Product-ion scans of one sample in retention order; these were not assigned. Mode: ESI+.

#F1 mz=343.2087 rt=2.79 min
79.054 <20>
81.066 <21>
91.054 <41>
93.071 <57>
95.051 <17>
105.044 <38>
106.073 <13>
107.087 <54>
109.065 <23>
109.100 <13>
111.044 <100>
117.130 <18>
121.097 <32>
131.087 <22>
133.102 <44>
135.084 <29>
149.097 <83>
161.094 <39>
173.134 <23>
182.112 <22>
184.098 <17>
187.110 <16>
195.054 <13>
201.166 <21>
203.188 <15>
211.148 <28>
221.164 <23>
227.146 <17>
229.160 <26>
235.120 <14>
239.144 <95>
257.155 <27>
258.155 <14>
275.162 <73>
276.165 <22>
293.177 <14>

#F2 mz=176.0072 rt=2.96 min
85.965 <4>
86.003 <54>
95.009 <100>
96.001 <32>
104.014 <65>
107.005 <8>
116.004 <42>
120.965 <6>
125.012 <13>
127.006 <7>
146.007 <15>

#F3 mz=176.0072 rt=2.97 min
76.878 <7>
76.999 <10>
77.986 <10>
78.006 <14>
86.005 <34>
86.988 <15>
95.008 <100>
96.007 <13>
97.005 <27>
99.005 <8>
102.953 <8>
104.012 <73>
106.999 <10>
116.004 <30>
118.938 <9>
119.917 <8>
125.011 <14>
126.000 <9>
136.849 <10>

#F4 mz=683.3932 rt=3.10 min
107.087 <30>
121.101 <25>
123.118 <42>
133.105 <47>
135.082 <38>
149.097 <56>
151.114 <24>
153.095 <30>
157.103 <76>
159.118 <37>
161.094 <32>
161.133 <37>
175.118 <25>
185.131 <39>
199.147 <33>
201.127 <25>
203.145 <42>
231.138 <97>
241.156 <25>
243.179 <29>
249.160 <31>
253.171 <30>
271.173 <41>
287.164 <39>
289.181 <100>
305.179 <56>
307.190 <44>
309.172 <41>
321.212 <45>
327.207 <25>
339.224 <29>
340.223 <33>
611.362 <49>
629.382 <28>
630.382 <24>
647.389 <37>

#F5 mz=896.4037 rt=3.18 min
183.118 <8>
301.143 <37>
302.146 <10>
459.203 <100>
460.205 <27>
461.209 <4>

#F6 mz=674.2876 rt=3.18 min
107.049 <16>
119.087 <35>
131.089 <27>
143.085 <44>
145.101 <15>
155.085 <27>
159.057 <22>
159.084 <14>
171.081 <28>
173.128 <15>
183.120 <93>
184.121 <28>
201.130 <27>
203.111 <30>
211.117 <22>
212.117 <14>
229.124 <28>
243.141 <28>
261.153 <25>
279.164 <35>
298.131 <25>
304.093 <14>
321.098 <31>
363.107 <16>
377.134 <27>
395.141 <16>
415.142 <34>
416.157 <13>
456.192 <28>
456.713 <14>
475.178 <22>
535.192 <100>
536.192 <28>
573.198 <30>
595.233 <19>
633.222 <55>

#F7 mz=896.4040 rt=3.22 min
183.120 <5>
201.130 <5>
301.143 <35>
302.148 <11>
459.201 <100>
460.206 <26>
461.210 <5>

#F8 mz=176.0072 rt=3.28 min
86.002 <19>
86.992 <5>
88.978 <6>
95.008 <100>
95.981 <6>
96.006 <4>
96.998 <7>
104.012 <56>
105.016 <6>
106.999 <6>
107.996 <6>
116.005 <6>
120.003 <8>
125.008 <6>
146.005 <6>

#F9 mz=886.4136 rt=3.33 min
99.042 <18>
119.083 <18>
129.066 <8>
133.109 <6>
135.078 <8>
142.073 <7>
143.084 <21>
145.101 <9>
147.039 <7>
147.081 <18>
155.085 <12>
166.077 <7>
170.109 <7>
171.080 <12>
171.116 <43>
173.094 <11>
175.108 <7>
181.099 <33>
182.111 <9>
183.116 <27>
184.073 <6>
199.110 <100>
200.096 <7>
209.094 <17>
227.107 <47>
229.117 <8>
241.119 <19>
243.132 <6>
245.122 <9>
259.097 <7>
259.132 <77>
277.142 <29>
279.159 <22>
417.187 <58>
418.190 <9>
452.223 <6>

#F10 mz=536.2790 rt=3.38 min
107.085 <15>
109.065 <18>
113.022 <10>
121.101 <15>
133.098 <12>
139.075 <15>
161.094 <16>
165.056 <11>
170.790 <11>
171.117 <14>
173.094 <14>
175.072 <11>
175.155 <11>
187.109 <12>
190.097 <14>
195.120 <11>
208.127 <15>
223.143 <19>
224.108 <12>
241.152 <18>
275.170 <14>
278.165 <10>
285.150 <13>
304.163 <10>
309.182 <20>
316.662 <13>
321.175 <17>
337.207 <14>
353.212 <26>
357.201 <27>
399.216 <29>
400.214 <11>
413.232 <29>
441.225 <31>
459.233 <100>
460.242 <15>

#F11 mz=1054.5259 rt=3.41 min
151.113 <5>
171.118 <4>
271.134 <7>
299.165 <4>
313.182 <12>
315.161 <10>
315.196 <18>
329.215 <12>
339.198 <6>
357.208 <31>
358.211 <6>
399.218 <21>
400.222 <5>
417.230 <100>
418.233 <22>
477.251 <33>
478.255 <8>

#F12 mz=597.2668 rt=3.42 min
79.022 <100>
169.101 <4>
171.119 <5>
183.119 <4>
185.134 <4>
197.132 <6>
199.146 <5>
239.182 <5>
259.133 <4>
271.134 <7>
299.203 <8>
301.181 <10>
313.180 <6>
315.164 <7>
315.195 <13>
329.210 <5>
339.196 <8>
353.212 <5>
357.207 <16>
381.204 <6>
399.216 <17>
417.229 <46>
418.233 <8>
477.249 <6>

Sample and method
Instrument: Maxis II HD Bruker q-TOF
Preparation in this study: Pooled pure compounds per plate column, analysed by LC-ESI-MS/MS on a Maxis II HD Bruker q-TOF in positive mode with one LC method.
Material: 1-(3-ethyl-2,4-dihydroxy-6-methoxyphenyl)butan-1-one
Run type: standard
Title: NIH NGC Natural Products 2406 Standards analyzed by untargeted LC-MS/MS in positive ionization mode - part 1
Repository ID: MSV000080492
